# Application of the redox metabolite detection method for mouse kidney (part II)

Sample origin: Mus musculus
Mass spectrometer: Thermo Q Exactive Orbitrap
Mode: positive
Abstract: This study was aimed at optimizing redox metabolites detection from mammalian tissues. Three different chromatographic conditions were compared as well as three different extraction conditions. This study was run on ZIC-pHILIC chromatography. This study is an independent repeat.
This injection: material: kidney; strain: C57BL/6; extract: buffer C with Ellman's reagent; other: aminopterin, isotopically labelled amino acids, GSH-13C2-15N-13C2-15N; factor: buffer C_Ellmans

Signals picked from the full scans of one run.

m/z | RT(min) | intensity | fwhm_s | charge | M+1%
385.005 | 11.77 | 1.3e5 | 22 | - | -
613.160 | 11.80 | 1.3e6 | 17 | 1 | 24
577.091 | 11.80 | 2.6e5 | 15 | 1 | 36
292.042 | 11.80 | 2.5e5 | 15 | - | -
363.023 | 11.80 | 2.1e5 | 20 | - | -
296.998 | 11.80 | 1.5e5 | 15 | - | -
544.457 | 11.80 | 1.3e5 | 115 | - | -
164.920 | 11.80 | 1.2e5 | 22 | - | -
370.098 | 11.80 | 1.1e5 | 17 | - | -
204.087 | 11.80 | 9.7e4 | 50 | - | -
669.079 | 11.80 | 9.4e4 | 17 | - | -
307.083 | 11.84 | 6.1e5 | 13 | 2 | 22
316.161 | 11.84 | 3.7e5 | 24 | - | -
249.071 | 11.84 | 2.9e5 | 17 | - | -
684.256 | 11.84 | 2.5e5 | 17 | 1 | 32
621.069 | 11.84 | 1.6e5 | 26 | - | -
253.103 | 11.84 | 1.4e5 | 26 | - | -
711.126 | 11.84 | 9.8e4 | 13 | - | -
277.032 | 11.84 | 8.9e4 | 20 | - | -
338.155 | 11.84 | 7.8e4 | 15 | - | -
746.218 | 11.86 | 1.1e5 | 17 | - | -
310.113 | 11.88 | 3.0e5 | 9 | - | -
505.070 | 11.88 | 2.5e5 | 13 | - | -
342.139 | 11.88 | 2.2e5 | 7 | - | -
689.210 | 11.88 | 1.8e5 | 26 | 1 | 21
349.074 | 11.88 | 1.6e5 | 24 | - | -
336.087 | 11.88 | 1.5e5 | 13 | - | -
259.021 | 11.88 | 1.4e5 | 17 | - | -
260.114 | 11.88 | 1.2e5 | 13 | - | -
166.071 | 11.88 | 1.2e5 | 28 | - | -
163.116 | 11.88 | 1.1e5 | 11 | - | -
362.084 | 11.88 | 1.1e5 | 9 | - | -
482.973 | 11.88 | 9.0e4 | 11 | - | -
158.912 | 11.88 | 8.3e4 | 15 | - | -
709.935 | 11.91 | 7.5e5 | 43 | - | -
142.938 | 11.91 | 6.8e5 | 20 | - | -
487.156 | 11.91 | 4.7e5 | 15 | 1 | 28
262.888 | 11.91 | 3.6e5 | 17 | - | -
621.570 | 11.91 | 3.3e5 | 39 | - | -
225.071 | 11.91 | 1.5e5 | 28 | - | -
311.164 | 11.91 | 1.1e5 | 155 | - | -
218.974 | 11.91 | 1.0e5 | 17 | - | -
382.837 | 11.91 | 9.4e4 | 13 | - | -
278.862 | 11.91 | 9.3e4 | 13 | - | -
621.444 | 11.95 | 4.5e5 | 37 | - | -
709.649 | 11.95 | 2.8e5 | 39 | - | -
398.923 | 11.95 | 9.1e4 | 11 | - | -
208.045 | 11.95 | 8.6e4 | 30 | - | -
710.078 | 11.99 | 8.0e5 | 39 | - | -
621.194 | 11.99 | 3.4e5 | 39 | 2 | 68
466.014 | 11.99 | 2.8e5 | 17 | - | -
320.109 | 11.99 | 2.6e5 | 13 | - | -
308.091 | 11.99 | 1.3e5 | 33 | - | -
621.820 | 11.99 | 1.2e5 | 26 | - | -
210.061 | 11.99 | 1.2e5 | 17 | - | -
363.914 | 11.99 | 9.7e4 | 13 | - | -
302.098 | 11.99 | 8.8e4 | 13 | - | -
710.221 | 12.02 | 6.2e5 | 39 | - | -
709.792 | 12.02 | 5.7e5 | 39 | - | -
180.087 | 12.02 | 4.8e5 | 65 | - | -
828.090 | 12.02 | 4.5e5 | 33 | 2 | 52
710.365 | 12.02 | 4.1e5 | 39 | - | -
556.138 | 12.02 | 3.3e5 | 15 | 1 | 22
304.079 | 12.02 | 3.0e5 | 15 | - | -
337.171 | 12.02 | 2.1e5 | 15 | - | -
827.756 | 12.02 | 1.5e5 | 33 | - | -
302.146 | 12.02 | 1.5e5 | 11 | - | -
160.133 | 12.02 | 1.1e5 | 26 | - | -
710.651 | 12.02 | 1.1e5 | 35 | - | -
993.306 | 12.02 | 9.1e4 | 15 | - | -
176.961 | 12.02 | 8.4e4 | 41 | - | -
262.897 | 12.02 | 8.0e4 | 11 | - | -
828.257 | 12.06 | 4.6e5 | 30 | - | -
621.319 | 12.06 | 4.4e5 | 50 | - | -
230.990 | 12.06 | 2.3e5 | 15 | - | -
710.508 | 12.06 | 1.9e5 | 35 | - | -
616.177 | 12.06 | 1.7e5 | 48 | - | -
204.147 | 12.06 | 1.3e5 | 20 | - | -
993.507 | 12.06 | 1.1e5 | 37 | - | -
327.097 | 12.06 | 1.0e5 | 13 | - | -
226.180 | 12.06 | 9.5e4 | 192 | - | -
289.980 | 12.06 | 9.1e4 | 17 | - | -
746.383 | 12.08 | 1.3e5 | 11 | - | -
322.992 | 12.09 | 1.2e6 | 20 | 1 | 7
341.003 | 12.09 | 1.1e6 | 20 | 1 | 7
362.985 | 12.09 | 5.6e5 | 20 | 1 | 7
229.032 | 12.09 | 3.7e5 | 15 | - | -
828.424 | 12.09 | 3.2e5 | 30 | - | -
384.967 | 12.09 | 2.4e5 | 24 | - | -
993.707 | 12.09 | 1.5e5 | 17 | - | -
828.758 | 12.09 | 1.3e5 | 26 | - | -
240.170 | 12.09 | 9.8e4 | 28 | - | -
236.998 | 12.09 | 9.2e4 | 20 | - | -
440.962 | 12.09 | 9.2e4 | 15 | - | -
199.021 | 12.09 | 8.4e4 | 11 | - | -
400.969 | 12.09 | 8.0e4 | 15 | - | -
137.046 | 12.13 | 4.8e5 | 11 | - | -
204.123 | 12.13 | 3.7e5 | 11 | - | -
204.044 | 12.13 | 3.5e5 | 9 | - | -
217.028 | 12.17 | 4.9e5 | 26 | - | -
181.990 | 12.17 | 2.3e5 | 28 | - | -
221.983 | 12.17 | 2.3e5 | 24 | - | -
376.124 | 12.17 | 1.9e5 | 17 | - | -
333.140 | 12.17 | 1.3e5 | 24 | - | -
404.250 | 12.17 | 9.6e4 | 20 | - | -
993.908 | 12.17 | 8.6e4 | 33 | - | -
283.993 | 12.17 | 8.5e4 | 33 | - | -
406.949 | 12.17 | 8.4e4 | 17 | - | -
301.152 | 12.20 | 5.2e5 | 20 | 1 | 9
296.985 | 12.20 | 4.1e5 | 26 | - | -
640.046 | 12.20 | 3.9e5 | 15 | 1 | 16
827.923 | 12.20 | 3.7e5 | 28 | - | -
278.974 | 12.20 | 3.4e5 | 28 | - | -
442.959 | 12.20 | 3.0e5 | 20 | - | -
381.079 | 12.20 | 2.6e5 | 17 | - | -
488.395 | 12.20 | 2.0e5 | 85 | 1 | 35
499.951 | 12.20 | 1.9e5 | 24 | - | -
188.176 | 12.20 | 1.9e5 | 48 | - | -
288.948 | 12.20 | 1.8e5 | 39 | - | -
477.969 | 12.20 | 1.7e5 | 20 | - | -
376.951 | 12.20 | 1.5e5 | 26 | - | -
340.187 | 12.20 | 1.2e5 | 17 | - | -
454.953 | 12.20 | 1.1e5 | 17 | - | -
304.023 | 12.20 | 1.1e5 | 24 | - | -
434.985 | 12.20 | 9.0e4 | 13 | - | -
662.028 | 12.20 | 8.7e4 | 15 | - | -
266.966 | 12.24 | 6.7e5 | 43 | - | -
606.085 | 12.24 | 3.9e5 | 13 | 1 | 20
486.063 | 12.24 | 3.8e5 | 15 | 1 | 18
464.941 | 12.24 | 3.3e5 | 26 | 1 | 17
320.001 | 12.24 | 3.0e5 | 28 | - | -
348.151 | 12.24 | 2.2e5 | 15 | 1 | 20
230.027 | 12.24 | 1.6e5 | 30 | - | -
476.935 | 12.24 | 1.2e5 | 24 | - | -
220.925 | 12.24 | 1.1e5 | 41 | - | -
458.923 | 12.24 | 1.0e5 | 24 | - | -
508.045 | 12.24 | 9.1e4 | 15 | - | -
322.034 | 12.24 | 8.4e4 | 26 | - | -
317.150 | 12.24 | 8.1e4 | 59 | - | -
411.187 | 12.27 | 1.1e6 | 15 | 1 | 19
104.071 | 12.27 | 7.0e5 | 104 | - | -
239.139 | 12.27 | 5.8e5 | 566 | - | -
206.152 | 12.27 | 5.4e5 | 30 | 2 | 16
188.115 | 12.27 | 5.2e5 | 13 | 2 | 17
280.092 | 12.27 | 4.4e5 | 13 | - | -
203.053 | 12.27 | 3.6e5 | 26 | - | -
259.939 | 12.27 | 2.2e5 | 24 | - | -
189.123 | 12.27 | 1.6e5 | 37 | - | -
206.055 | 12.27 | 1.6e5 | 24 | - | -
353.003 | 12.27 | 1.4e5 | 20 | - | -
628.067 | 12.27 | 1.2e5 | 15 | - | -
679.900 | 12.27 | 1.1e5 | 20 | - | -
310.930 | 12.27 | 1.1e5 | 35 | - | -
246.001 | 12.27 | 1.0e5 | 28 | - | -
232.043 | 12.27 | 9.6e4 | 28 | - | -
358.172 | 12.27 | 8.6e4 | 13 | - | -
207.134 | 12.27 | 8.2e4 | 20 | - | -
375.224 | 12.31 | 6.7e5 | 15 | 1 | 18
234.077 | 12.31 | 5.9e5 | 28 | - | -
415.219 | 12.31 | 3.0e5 | 15 | 1 | 20
399.144 | 12.31 | 2.1e5 | 43 | - | -
400.145 | 12.31 | 1.6e5 | 17 | - | -
147.113 | 12.31 | 1.5e5 | 30 | - | -
175.119 | 12.31 | 1.2e5 | 22 | - | -
371.014 | 12.31 | 1.2e5 | 20 | - | -
262.906 | 12.31 | 9.1e4 | 39 | - | -
406.146 | 12.35 | 8.7e5 | 13 | 1 | 18
218.150 | 12.35 | 1.0e5 | 20 | - | -
429.198 | 12.38 | 7.6e5 | 17 | 1 | 21
428.128 | 12.38 | 1.6e5 | 15 | - | -
494.203 | 12.38 | 9.4e4 | 13 | - | -
142.948 | 12.42 | 4.7e5 | 43 | - | -
250.051 | 12.42 | 2.2e5 | 22 | - | -
363.924 | 12.42 | 2.1e5 | 28 | - | -
371.604 | 12.42 | 1.9e5 | 15 | 2 | 36
742.202 | 12.42 | 1.3e5 | 15 | 1 | 55
324.158 | 12.42 | 1.1e5 | 17 | - | -
261.121 | 12.42 | 1.1e5 | 28 | - | -
451.180 | 12.42 | 1.1e5 | 13 | - | -
146.165 | 12.46 | 1.2e6 | 35 | - | -
627.201 | 12.46 | 7.2e5 | 13 | 1 | 22
649.183 | 12.46 | 1.1e5 | 15 | - | -
283.957 | 12.46 | 9.7e4 | 20 | - | -
378.114 | 12.46 | 8.7e4 | 13 | - | -
116.107 | 12.49 | 2.6e5 | 43 | - | -
129.139 | 12.53 | 9.9e4 | 30 | - | -
224.139 | 12.53 | 8.4e4 | 26 | - | -
147.168 | 12.53 | 8.2e4 | 33 | - | -
112.087 | 12.56 | 7.5e5 | 33 | - | -
358.029 | 12.60 | 2.5e5 | 15 | - | -
676.426 | 12.60 | 1.9e5 | 26 | - | -
246.181 | 12.60 | 1.6e5 | 22 | - | -
468.209 | 12.60 | 9.9e4 | 15 | - | -
878.452 | 12.64 | 2.7e5 | 28 | - | -
799.503 | 12.64 | 1.7e5 | 35 | - | -
498.220 | 12.64 | 9.5e4 | 15 | - | -
798.684 | 12.67 | 8.1e5 | 31 | - | -
799.321 | 12.67 | 5.7e5 | 28 | - | -
878.551 | 12.67 | 3.4e5 | 28 | 2 | 69
976.502 | 12.67 | 2.3e5 | 15 | - | -
209.128 | 12.67 | 1.7e5 | 20 | - | -
878.352 | 12.67 | 1.1e5 | 24 | - | -
164.128 | 12.71 | 4.5e5 | 35 | - | -
676.195 | 12.71 | 3.7e5 | 22 | - | -
676.041 | 12.71 | 2.6e5 | 22 | - | -
976.390 | 12.71 | 2.0e5 | 26 | - | -
976.613 | 12.71 | 1.7e5 | 20 | - | -
676.579 | 12.71 | 8.9e4 | 9 | - | -
732.294 | 12.75 | 1.2e6 | 28 | 3 | 74
798.775 | 12.75 | 1.2e6 | 33 | - | -
625.006 | 12.75 | 8.0e5 | 20 | 1 | 17
163.108 | 12.75 | 6.0e5 | 22 | - | -
343.074 | 12.75 | 5.9e5 | 15 | - | -
676.272 | 12.75 | 4.4e5 | 22 | - | -
742.882 | 12.75 | 3.5e5 | 33 | 3 | 212
676.348 | 12.75 | 2.3e5 | 24 | - | -
189.150 | 12.75 | 1.6e5 | 13 | - | -
365.056 | 12.75 | 1.3e5 | 17 | - | -
734.292 | 12.75 | 1.0e5 | 13 | - | -
735.789 | 12.75 | 1.0e5 | 9 | - | -
262.050 | 12.75 | 8.6e4 | 13 | - | -
732.211 | 12.78 | 7.6e5 | 26 | 3 | 201
799.230 | 12.78 | 6.9e5 | 28 | - | -
422.036 | 12.78 | 6.6e5 | 15 | 1 | 10
732.794 | 12.78 | 4.9e5 | 28 | - | -
878.752 | 12.78 | 4.4e5 | 26 | - | -
676.118 | 12.78 | 4.0e5 | 24 | - | -
798.592 | 12.78 | 3.4e5 | 31 | - | -
799.412 | 12.78 | 3.4e5 | 26 | - | -
618.989 | 12.78 | 2.9e5 | 15 | - | -
130.086 | 12.78 | 2.6e5 | 26 | - | -
686.045 | 12.78 | 2.4e5 | 26 | - | -
190.157 | 12.78 | 1.7e5 | 17 | - | -
640.973 | 12.78 | 1.7e5 | 20 | - | -
734.210 | 12.78 | 1.2e5 | 11 | - | -
990.507 | 12.78 | 9.7e4 | 31 | - | -
746.381 | 12.78 | 8.8e4 | 10 | - | -
464.373 | 12.78 | 8.0e4 | 223 | - | -
144.138 | 12.78 | 8.0e4 | 41 | - | -
517.430 | 12.78 | 8.0e4 | 93 | - | -
799.138 | 12.82 | 1.0e6 | 28 | - | -
581.042 | 12.82 | 5.2e5 | 17 | 1 | 20
878.651 | 12.82 | 5.1e5 | 24 | - | -
743.299 | 12.82 | 4.9e5 | 28 | - | -
878.851 | 12.82 | 4.5e5 | 26 | - | -
891.557 | 12.82 | 3.3e5 | 24 | - | -
675.963 | 12.82 | 2.6e5 | 22 | - | -
891.458 | 12.82 | 2.3e5 | 26 | - | -
189.151 | 12.82 | 1.9e5 | 20 | - | -
646.988 | 12.82 | 1.8e5 | 20 | - | -
733.046 | 12.82 | 1.8e5 | 9 | - | -
891.257 | 12.82 | 1.1e5 | 26 | - | -
637.114 | 12.82 | 1.0e5 | 9 | - | -
810.598 | 12.86 | 1.2e6 | 26 | - | -
810.780 | 12.86 | 1.2e6 | 22 | - | -
810.507 | 12.86 | 1.1e6 | 26 | - | -
810.689 | 12.86 | 1.1e6 | 26 | - | -
810.416 | 12.86 | 1.0e6 | 22 | - | -
204.123 | 12.86 | 8.9e5 | 9 | - | -
732.711 | 12.86 | 8.7e5 | 26 | - | -
137.046 | 12.86 | 8.2e5 | 9 | - | -
743.049 | 12.86 | 7.8e5 | 26 | - | -
810.325 | 12.86 | 7.4e5 | 24 | - | -
810.871 | 12.86 | 7.4e5 | 24 | - | -
743.132 | 12.86 | 7.1e5 | 24 | - | -
132.102 | 12.86 | 4.6e5 | 31 | - | -
810.963 | 12.86 | 4.2e5 | 22 | - | -
878.951 | 12.86 | 3.8e5 | 24 | - | -
976.279 | 12.86 | 3.7e5 | 22 | - | -
743.383 | 12.86 | 3.7e5 | 26 | - | -
891.657 | 12.86 | 3.2e5 | 20 | - | -
732.878 | 12.86 | 3.1e5 | 37 | - | -
685.969 | 12.86 | 3.0e5 | 15 | - | -
976.056 | 12.86 | 3.0e5 | 20 | - | -
732.126 | 12.86 | 3.0e5 | 11 | - | -
743.549 | 12.86 | 2.9e5 | 9 | - | -
891.358 | 12.86 | 2.8e5 | 24 | 2 | 56
976.168 | 12.86 | 2.7e5 | 31 | - | -
891.757 | 12.86 | 2.4e5 | 24 | - | -
743.634 | 12.86 | 2.3e5 | 9 | - | -
189.156 | 12.86 | 2.1e5 | 22 | - | -
879.152 | 12.86 | 1.7e5 | 28 | - | -
811.053 | 12.86 | 1.5e5 | 33 | - | -
685.814 | 12.86 | 1.4e5 | 11 | - | -
407.269 | 12.86 | 9.4e4 | 96 | - | -
115.087 | 12.89 | 7.1e5 | 22 | - | -
742.965 | 12.89 | 6.2e5 | 31 | 2 | 51
810.234 | 12.89 | 2.9e5 | 17 | - | -
686.123 | 12.89 | 2.6e5 | 26 | - | -
990.396 | 12.89 | 1.9e5 | 11 | - | -
70.065 | 12.89 | 1.3e5 | 17 | - | -
383.192 | 12.89 | 7.9e4 | 35 | - | -
685.892 | 12.93 | 1.8e5 | 20 | - | -
742.799 | 12.93 | 1.8e5 | 17 | - | -
218.150 | 12.93 | 1.5e5 | 22 | - | -
990.619 | 12.93 | 1.1e5 | 13 | - | -
523.998 | 12.93 | 8.2e4 | 22 | - | -
746.379 | 12.95 | 1.6e5 | 9 | - | -
686.277 | 13.00 | 1.6e5 | 22 | - | -
357.224 | 13.07 | 4.4e5 | 20 | 1 | 19
164.930 | 13.07 | 2.4e5 | 73 | - | -
686.199 | 13.07 | 2.1e5 | 33 | - | -
177.123 | 13.07 | 1.6e5 | 20 | - | -
220.925 | 13.07 | 1.1e5 | 81 | - | -
289.150 | 13.11 | 2.8e5 | 26 | - | -
275.207 | 13.15 | 2.6e5 | 42 | - | -
185.128 | 13.15 | 2.2e5 | 24 | 2 | 24
198.905 | 13.18 | 1.1e5 | 71 | - | -
369.249 | 13.26 | 9.7e5 | 26 | 1 | 21
151.625 | 13.26 | 7.6e5 | 24 | - | -
189.134 | 13.33 | 4.4e5 | 26 | - | -
179.128 | 13.33 | 2.6e5 | 26 | - | -
144.102 | 13.33 | 1.8e5 | 26 | - | -
878.851 | 13.37 | 1.1e5 | 7 | - | -
357.249 | 13.40 | 1.2e6 | 26 | 1 | 18
242.161 | 13.44 | 2.1e5 | 24 | - | -
186.912 | 13.44 | 9.9e4 | 68 | - | -
329.218 | 13.55 | 6.4e5 | 22 | 1 | 15
261.192 | 13.55 | 3.4e5 | 26 | - | -
314.171 | 13.55 | 1.5e5 | 20 | - | -
252.134 | 13.58 | 2.8e5 | 22 | - | -
319.161 | 13.62 | 5.4e5 | 31 | 1 | 12
128.953 | 13.66 | 7.5e5 | 107 | - | -
347.142 | 13.66 | 5.0e5 | 22 | 1 | 15
162.112 | 13.66 | 3.3e5 | 9 | - | -
132.077 | 13.66 | 1.6e5 | 9 | - | -
268.893 | 13.66 | 1.0e5 | 63 | - | -
369.124 | 13.69 | 9.3e4 | 20 | - | -
487.213 | 13.73 | 2.2e5 | 20 | - | -
157.170 | 13.73 | 1.3e5 | 74 | - | -
714.560 | 13.84 | 2.6e5 | 33 | - | -
303.202 | 13.84 | 1.7e5 | 17 | - | -
714.726 | 13.91 | 3.3e5 | 33 | - | -
881.547 | 13.91 | 1.8e5 | 9 | - | -
659.747 | 13.91 | 1.7e5 | 21 | - | -
793.696 | 13.91 | 1.3e5 | 18 | - | -
161.079 | 13.95 | 1.4e5 | 55 | - | -
304.198 | 13.95 | 1.2e5 | 21 | - | -
714.392 | 13.95 | 1.2e5 | 14 | - | -
881.436 | 13.95 | 1.1e5 | 9 | - | -
779.792 | 13.95 | 1.0e5 | 13 | - | -
793.545 | 13.98 | 1.8e5 | 8 | - | -
659.901 | 13.98 | 9.9e4 | 40 | - | -
881.605 | 14.02 | 2.1e5 | 22 | - | -
779.519 | 14.02 | 1.2e5 | 35 | - | -
160.076 | 14.05 | 1.2e6 | 58 | - | -
177.102 | 14.05 | 4.5e5 | 60 | - | -
307.161 | 14.05 | 3.0e5 | 33 | - | -
714.894 | 14.05 | 2.1e5 | 24 | - | -
881.829 | 14.05 | 2.0e5 | 13 | - | -
714.977 | 14.05 | 1.8e5 | 11 | - | -
659.979 | 14.05 | 1.5e5 | 10 | - | -
659.825 | 14.05 | 1.5e5 | 42 | - | -
147.107 | 14.05 | 1.4e5 | 19 | - | -
933.641 | 14.05 | 1.3e5 | 19 | - | -
755.947 | 14.05 | 1.3e5 | 24 | - | -
779.610 | 14.05 | 1.2e5 | 28 | - | -
659.592 | 14.05 | 1.2e5 | 8 | - | -
289.053 | 14.05 | 9.3e4 | 25 | - | -
297.041 | 14.05 | 9.0e4 | 22 | - | -
260.171 | 14.07 | 7.1e5 | 22 | 1 | 11
714.643 | 14.07 | 4.5e5 | 26 | - | -
355.154 | 14.07 | 4.4e5 | 89 | 1 | 16
991.678 | 14.07 | 2.0e5 | 8 | - | -
991.804 | 14.07 | 2.0e5 | 21 | - | -
991.490 | 14.07 | 1.6e5 | 31 | - | -
933.699 | 14.07 | 1.4e5 | 16 | - | -
755.804 | 14.07 | 1.4e5 | 13 | - | -
148.110 | 14.07 | 1.4e5 | 22 | - | -
835.470 | 14.07 | 1.2e5 | 13 | - | -
793.644 | 14.07 | 1.1e5 | 10 | - | -
793.395 | 14.07 | 1.0e5 | 10 | - | -
199.131 | 14.07 | 9.1e4 | 20 | - | -
311.035 | 14.07 | 8.9e4 | 24 | - | -
169.095 | 14.10 | 9.9e5 | 22 | - | -
191.076 | 14.10 | 5.4e5 | 22 | 1 | 8
231.069 | 14.10 | 2.3e5 | 25 | - | -
933.404 | 14.10 | 2.2e5 | 28 | - | -
881.660 | 14.10 | 1.8e5 | 19 | - | -
226.086 | 14.10 | 1.8e5 | 22 | - | -
358.200 | 14.10 | 1.6e5 | 16 | - | -
721.541 | 14.10 | 1.1e5 | 19 | - | -
933.758 | 14.10 | 1.1e5 | 22 | - | -
793.494 | 14.10 | 9.7e4 | 15 | - | -
155.127 | 14.12 | 7.2e5 | 20 | - | -
129.102 | 14.12 | 3.5e5 | 22 | - | -
933.345 | 14.12 | 2.8e5 | 6 | - | -
933.463 | 14.12 | 2.6e5 | 17 | - | -
991.553 | 14.12 | 2.4e5 | 21 | - | -
225.052 | 14.12 | 2.4e5 | 22 | - | -
714.476 | 14.12 | 2.2e5 | 30 | 3 | 132
933.227 | 14.12 | 2.2e5 | 20 | - | -
933.287 | 14.12 | 2.0e5 | 31 | - | -
84.081 | 14.12 | 2.0e5 | 20 | - | -
991.427 | 14.12 | 2.0e5 | 7 | 2 | 71
137.103 | 14.12 | 1.8e5 | 22 | - | -
881.437 | 14.12 | 1.7e5 | 10 | - | -
318.213 | 14.12 | 1.6e5 | 22 | - | -
881.716 | 14.12 | 1.4e5 | 37 | - | -
779.701 | 14.12 | 1.4e5 | 38 | - | -
